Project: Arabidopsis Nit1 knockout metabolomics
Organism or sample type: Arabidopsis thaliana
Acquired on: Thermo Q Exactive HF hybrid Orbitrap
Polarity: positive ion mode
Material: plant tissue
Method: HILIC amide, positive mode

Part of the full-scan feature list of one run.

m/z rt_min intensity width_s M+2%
192.066 4.95 2.7e6 6 -
146.060 4.95 1.1e6 6 -
135.102 4.96 3.4e6 6 21
141.066 4.96 3.2e6 5 -
297.155 4.96 2.5e6 8 -
175.148 4.96 2.4e6 8 -
191.143 4.96 2.2e6 10 -
100.112 4.96 1.6e6 3 -
525.364 4.96 1.5e6 5 -
406.244 4.96 1.2e6 15 -
92.037 4.96 1.1e6 2 -
133.101 4.96 1.1e6 10 -
377.161 4.97 2.0e6 4 -
130.159 4.97 1.6e6 8 -
100.076 4.99 8.9e6 6 -
153.128 5.00 3.0e6 6 -
400.237 5.00 1.5e6 5 -
130.050 5.01 7.0e6 4 -
343.176 5.01 1.7e6 6 -
177.066 5.01 1.5e6 8 -
194.154 5.01 1.4e6 189 -
130.065 5.01 7.1e6 2 -
570.219 5.01 1.8e6 5 -
138.128 5.01 1.7e6 3 -
218.103 5.01 1.7e6 3 -
416.433 5.01 1.3e6 4 -
478.124 5.01 1.2e6 3 -
104.104 5.02 9.1e6 3 -
104.111 5.02 8.8e6 5 24
112.076 5.02 8.1e6 2 -
108.132 5.02 1.3e6 4 -
103.815 5.02 1.3e6 3 -
102.821 5.02 1.2e6 3 -
104.103 5.03 6.2e6 5 -
104.126 5.03 2.9e6 3 -
105.417 5.03 1.2e6 4 -
373.129 5.04 2.2e6 6 -
104.087 5.04 2.1e6 3 -
104.111 5.04 3.9e6 3 -
474.234 5.06 4.7e6 6 -
117.057 5.06 2.3e6 6 -
158.073 5.06 1.6e6 8 -
104.112 5.06 1.3e6 2 -
205.043 5.07 3.4e6 6 -
147.055 5.07 1.1e6 4 -
140.071 5.08 6.4e6 4 -
496.106 5.08 6.1e6 4 9
130.050 5.08 6.1e6 2 -
206.051 5.08 5.2e6 6 6
479.079 5.08 3.8e6 6 -
513.133 5.08 2.2e6 4 -
177.048 5.08 2.0e6 5 -
558.191 5.08 2.0e6 7 -
239.065 5.08 1.6e6 6 -
319.145 5.08 1.3e6 4 -
105.111 5.11 7.1e6 3 -
102.128 5.11 4.8e6 4 -
175.115 5.11 3.8e6 4 -
159.078 5.11 1.8e6 8 -
400.237 5.11 1.4e6 3 -
516.180 5.11 1.2e6 4 -
116.071 5.11 9.2e6 3 -
140.071 5.11 9.0e6 4 -
342.116 5.11 8.1e6 5 2
130.050 5.11 6.2e6 5 -
579.172 5.11 4.7e6 3 8
639.262 5.11 2.3e6 3 -
366.196 5.11 2.2e6 6 -
162.095 5.11 2.2e6 4 -
84.288 5.11 1.4e6 8 -
433.114 5.11 1.3e6 3 -
92.037 5.11 1.3e6 2 -
482.188 5.11 1.1e6 3 -
538.193 5.11 1.1e6 4 -
176.111 5.12 2.8e6 3 -
196.046 5.14 5.5e6 4 8
339.166 5.14 3.1e6 8 -
160.085 5.14 2.0e6 8 -
416.138 5.14 7.5e6 4 -
254.085 5.14 7.4e6 4 5
132.048 5.14 5.7e6 3 -
353.171 5.14 5.0e6 4 -
158.075 5.14 2.8e6 5 -
454.171 5.14 2.3e6 4 -
208.083 5.14 1.6e6 3 -
513.119 5.14 1.4e6 3 -
370.136 5.14 1.3e6 3 -
124.112 5.15 1.3e6 3 -
204.088 5.15 1.3e6 3 -
481.135 5.15 1.2e6 3 -
100.076 5.16 8.9e6 10 -
384.151 5.16 7.6e6 3 9
158.075 5.16 1.4e6 2 -
272.113 5.17 6.0e6 10 -
102.128 5.17 5.0e6 5 -
116.071 5.17 3.9e6 3 -
379.208 5.17 1.1e6 7 -
423.180 5.18 6.2e6 4 4
293.117 5.19 2.2e6 4 -
325.176 5.19 1.6e6 4 -
212.113 5.19 1.2e6 6 -
130.050 5.20 7.0e6 5 -
506.166 5.20 3.9e6 3 6
284.134 5.20 2.2e6 7 12
319.136 5.20 2.0e6 3 -
326.124 5.20 1.9e6 4 -
520.340 5.20 1.6e6 3 -
308.133 5.20 1.3e6 7 -
457.207 5.21 4.3e6 3 4
112.076 5.21 3.3e6 5 -
209.154 5.21 2.9e6 3 -
474.234 5.21 2.4e6 3 -
73.065 5.21 2.2e6 2 -
420.223 5.21 1.7e6 3 -
137.096 5.21 1.5e6 3 -
191.143 5.22 4.2e6 3 -
297.155 5.22 3.3e6 10 -
133.101 5.22 2.6e6 3 99
344.103 5.22 2.3e6 4 -
525.364 5.22 1.8e6 5 -
275.110 5.22 1.2e6 4 -
213.036 5.22 6.0e6 4 9
145.050 5.23 2.6e6 7 -
85.029 5.23 2.1e6 3 -
252.090 5.23 1.7e6 4 -
97.029 5.23 1.5e6 7 -
163.060 5.23 1.5e6 8 -
73.065 5.24 2.8e6 4 -
518.325 5.24 1.9e6 3 -
345.095 5.24 1.6e6 4 -
127.039 5.24 1.3e6 8 -
162.055 5.25 8.2e6 7 -
166.073 5.25 1.9e6 7 -
372.202 5.25 1.1e6 4 -
96.044 5.26 2.7e6 3 -
271.158 5.26 1.5e6 7 -
205.043 5.27 7.9e6 3 -
479.079 5.27 7.7e6 3 7
117.057 5.27 5.7e6 3 -
368.228 5.27 5.3e6 7 -
177.048 5.27 4.4e6 3 6
513.133 5.27 4.3e6 3 10
558.191 5.27 3.6e6 3 7
319.145 5.27 2.7e6 3 -
147.055 5.27 2.5e6 3 -
381.112 5.27 2.0e6 3 -
189.048 5.27 1.9e6 3 -
99.778 5.27 1.7e6 3 -
132.045 5.27 1.3e6 3 -
145.052 5.27 1.3e6 3 -
351.202 5.27 1.2e6 7 -
135.117 5.27 1.2e6 7 -
219.059 5.27 1.1e6 3 -
85.132 5.27 6.9e6 1 -
278.070 5.29 1.1e6 7 -
448.182 5.29 1.9e6 5 -
383.218 5.29 1.4e6 3 -
404.195 5.29 1.3e6 7 -
162.095 5.30 8.0e6 3 5
130.050 5.30 5.4e6 9 -
324.148 5.30 3.0e6 3 7
538.193 5.30 1.6e6 3 -
269.102 5.30 1.4e6 4 -
193.090 5.30 1.1e6 6 -
96.045 5.31 7.5e6 3 -
319.137 5.31 3.7e6 2 -
365.192 5.31 3.2e6 4 -
135.102 5.31 3.1e6 9 -
520.341 5.31 2.1e6 3 -
342.213 5.31 2.0e6 4 -
428.160 5.31 1.4e6 2 -
92.037 5.31 1.3e6 2 -
275.110 5.31 1.3e6 2 -
169.257 5.32 7.2e6 4 -
208.083 5.32 4.2e6 3 9
558.282 5.32 3.6e6 5 6
346.150 5.32 3.5e6 5 -
350.127 5.32 1.9e6 3 -
68.130 5.32 1.7e6 4 -
225.149 5.32 1.7e6 11 -
370.136 5.32 3.3e6 3 9
66.116 5.32 2.0e6 4 -
88.051 5.32 1.9e6 1 -
496.340 5.33 1.8e6 3 -
513.121 5.34 2.7e6 3 -
325.176 5.34 1.2e6 5 -
101.060 5.34 1.1e6 2 -
294.098 5.35 3.9e6 4 -
807.346 5.35 1.9e6 3 14
518.325 5.35 1.9e6 3 -
100.076 5.35 8.7e6 6 -
88.051 5.35 7.6e6 2 -
170.140 5.35 1.1e6 3 -
464.213 5.36 4.0e6 3 -
102.128 5.36 3.5e6 23 -
298.150 5.37 8.8e6 6 2
76.076 5.37 2.9e6 4 -
174.113 5.37 1.1e6 5 -
88.076 5.38 9.0e6 6 -
101.060 5.38 2.6e6 6 -
303.106 5.38 2.1e6 3 -
354.155 5.38 1.7e6 3 -
99.055 5.39 6.0e6 4 -
134.081 5.39 5.8e6 4 -
138.091 5.39 5.1e6 1 -
232.129 5.39 4.5e6 4 -
81.045 5.39 2.6e6 4 -
171.077 5.39 1.3e6 4 -
144.066 5.39 1.8e6 4 -
428.130 5.39 1.6e6 3 -
118.065 5.40 3.0e6 49 -
103.054 5.40 1.1e6 3 -
310.147 5.41 7.9e6 6 4
363.069 5.41 4.6e6 7 -
174.055 5.41 2.6e6 2 -
247.075 5.41 1.8e6 4 -
379.043 5.41 1.6e6 7 -
234.124 5.41 1.3e6 5 -
104.107 5.42 5.6e6 2 -
90.091 5.43 9.7e6 2 -
163.087 5.43 1.4e6 6 -
175.039 5.44 8.0e6 4 -
89.526 5.44 7.0e6 5 -
147.044 5.44 5.7e6 5 -
130.050 5.44 5.3e6 13 -
531.129 5.44 4.1e6 6 -
191.049 5.44 3.8e6 7 -
316.139 5.44 2.0e6 9 -
703.149 5.44 1.3e6 5 -
89.528 5.45 4.2e6 5 -
499.105 5.45 4.2e6 2 -
340.079 5.45 3.9e6 5 -
307.177 5.45 3.7e6 3 -
91.054 5.45 3.5e6 6 -
225.076 5.45 3.2e6 2 -
119.049 5.45 3.1e6 5 -
154.086 5.45 2.7e6 5 -
366.177 5.45 2.4e6 3 -
807.345 5.45 1.8e6 2 -
482.079 5.45 1.8e6 3 -
175.148 5.45 1.4e6 3 -
100.076 5.46 8.2e6 12 -
270.155 5.47 6.6e6 6 -
399.140 5.47 4.9e6 4 -
161.100 5.47 1.4e6 3 -
253.128 5.48 5.1e6 5 -
457.207 5.48 3.9e6 7 -
126.066 5.48 2.5e6 4 -
74.071 5.48 1.7e6 5 -
120.066 5.48 1.1e6 4 -
116.107 5.49 1.6e6 5 -
127.123 5.49 3.4e6 5 -
344.117 5.50 6.2e6 3 -
84.081 5.50 1.1e6 4 -
96.081 5.51 5.3e6 3 -
453.103 5.51 4.6e6 3 14
647.272 5.51 3.8e6 5 -
340.197 5.51 2.3e6 3 -
307.123 5.51 1.3e6 4 -
436.077 5.52 2.1e6 2 -
87.074 5.52 2.1e6 3 -
87.849 5.52 1.9e6 4 -
88.303 5.52 1.9e6 3 -
610.214 5.52 1.4e6 2 -
339.071 5.52 1.1e6 3 -
275.197 5.52 1.1e6 6 -
352.197 5.53 7.8e6 3 -
544.276 5.53 6.6e6 3 -
407.203 5.53 2.6e6 6 -
368.192 5.53 2.0e6 9 -
476.213 5.53 1.3e6 2 -
378.102 5.53 1.1e6 2 -
252.087 5.53 1.1e6 5 -
362.145 5.54 8.3e6 5 -
148.079 5.54 7.2e6 2 -
310.132 5.54 2.5e6 2 -
257.150 5.54 1.4e6 3 -
434.202 5.54 1.3e6 5 -
191.143 5.55 9.1e6 5 -
438.180 5.55 1.6e6 5 -
474.234 5.55 1.6e6 4 -
294.098 5.55 1.5e6 3 -
71.069 5.55 1.2e6 7 -
173.133 5.55 1.2e6 2 -
159.051 5.55 5.6e6 3 -
131.095 5.55 1.2e6 7 -
338.124 5.56 2.3e6 3 -
328.161 5.56 1.6e6 6 -
301.140 5.56 1.2e6 6 -
184.145 5.56 1.2e6 4 -
517.203 5.57 8.6e6 3 -
382.171 5.57 2.8e6 4 -
424.218 5.57 1.7e6 3 -
500.176 5.57 1.5e6 2 -
322.169 5.57 1.3e6 4 -
227.128 5.57 1.1e6 3 -
74.071 5.57 1.1e6 2 -
301.158 5.58 2.2e6 7 -
318.203 5.58 1.8e6 3 -
90.083 5.58 1.2e6 7 -
129.102 5.58 2.6e6 14 -
231.134 5.58 2.6e6 4 -
178.051 5.58 1.3e6 7 -
461.145 5.58 1.2e6 3 -
245.150 5.59 2.7e6 8 -
113.023 5.61 5.3e6 6 -
275.077 5.61 3.9e6 6 -
406.171 5.61 2.2e6 7 -
374.076 5.61 5.7e6 3 17
466.293 5.61 5.6e6 2 -
212.023 5.61 4.5e6 3 -
145.050 5.61 3.3e6 7 -
469.219 5.61 2.4e6 2 -
310.186 5.61 2.3e6 4 -
614.245 5.61 1.7e6 2 -
191.082 5.61 1.5e6 3 -
396.058 5.61 1.5e6 2 -
190.098 5.61 1.4e6 3 -
297.058 5.61 1.3e6 2 -
320.134 5.61 1.2e6 4 -
148.061 5.61 1.2e6 9 -
303.085 5.61 1.1e6 3 -
298.115 5.61 1.1e6 4 -
303.106 5.61 1.1e6 3 -
334.150 5.61 1.1e6 6 -
287.110 5.62 5.5e6 4 -
219.153 5.62 5.0e6 4 -
229.107 5.62 4.3e6 5 -
422.203 5.62 1.8e6 5 -
134.118 5.62 1.6e6 6 -
345.130 5.62 1.4e6 5 -
127.039 5.62 1.1e6 6 -
322.096 5.62 1.1e6 3 -
312.129 5.63 8.9e6 8 -
491.167 5.63 4.7e6 3 -
179.074 5.63 3.1e6 4 -
161.063 5.63 2.7e6 4 62
85.029 5.63 1.9e6 5 -
429.174 5.63 1.9e6 2 -
424.218 5.63 1.5e6 4 -
118.086 5.63 1.4e6 11 -
363.108 5.63 1.1e6 3 -
100.076 5.64 9.0e6 3 -
479.189 5.64 3.3e6 3 -
190.144 5.65 1.2e6 4 -
490.229 5.66 8.4e6 4 -
100.076 5.66 8.3e6 4 -
156.113 5.66 5.9e6 5 -
584.247 5.66 4.1e6 2 8
207.138 5.66 3.2e6 5 -
495.184 5.66 2.5e6 4 -
268.104 5.66 2.3e6 2 -
444.244 5.66 2.1e6 4 -
452.130 5.66 1.7e6 3 -
430.157 5.66 1.6e6 3 17
113.048 5.67 1.6e6 4 -
568.251 5.68 6.2e6 4 9
120.102 5.68 2.1e6 8 -
74.060 5.68 1.9e6 1 -
466.293 5.68 1.8e6 2 -
318.155 5.69 2.7e6 4 -
127.087 5.69 2.3e6 4 -
502.265 5.69 2.0e6 3 -
439.197 5.70 7.7e6 3 5
208.064 5.70 5.2e6 3 6
474.234 5.70 4.6e6 4 6
133.101 5.70 3.3e6 3 -
137.096 5.70 2.2e6 3 -
118.065 5.70 2.1e6 5 -
614.245 5.70 2.1e6 3 -
421.186 5.70 2.1e6 3 -
515.261 5.70 1.6e6 3 -
276.127 5.70 6.0e6 3 6
74.060 5.70 4.2e6 5 -
209.154 5.70 3.9e6 10 -
237.112 5.70 3.4e6 4 -
225.149 5.70 2.7e6 4 -
455.191 5.70 1.4e6 3 -
473.202 5.72 3.2e6 7 -
250.129 5.72 2.0e6 7 -
309.083 5.73 1.7e6 3 -
616.086 5.74 8.2e6 3 17
114.037 5.74 4.9e6 4 -
163.040 5.74 4.3e6 4 -
422.061 5.74 3.8e6 3 10
82.065 5.74 3.2e6 4 -
294.101 5.74 2.7e6 3 -
130.069 5.74 2.1e6 4 -
87.026 5.74 1.7e6 4 -
504.157 5.74 1.6e6 3 -
81.022 5.74 1.4e6 4 -
178.036 5.74 1.4e6 5 -
85.524 5.74 1.3e6 3 -
212.059 5.74 1.3e6 4 -
192.066 5.74 1.1e6 3 -
291.072 5.74 1.1e6 3 -
422.166 5.76 2.7e6 3 -
147.077 5.76 1.5e6 5 -
492.244 5.76 1.2e6 4 -
119.016 5.76 5.1e6 3 -
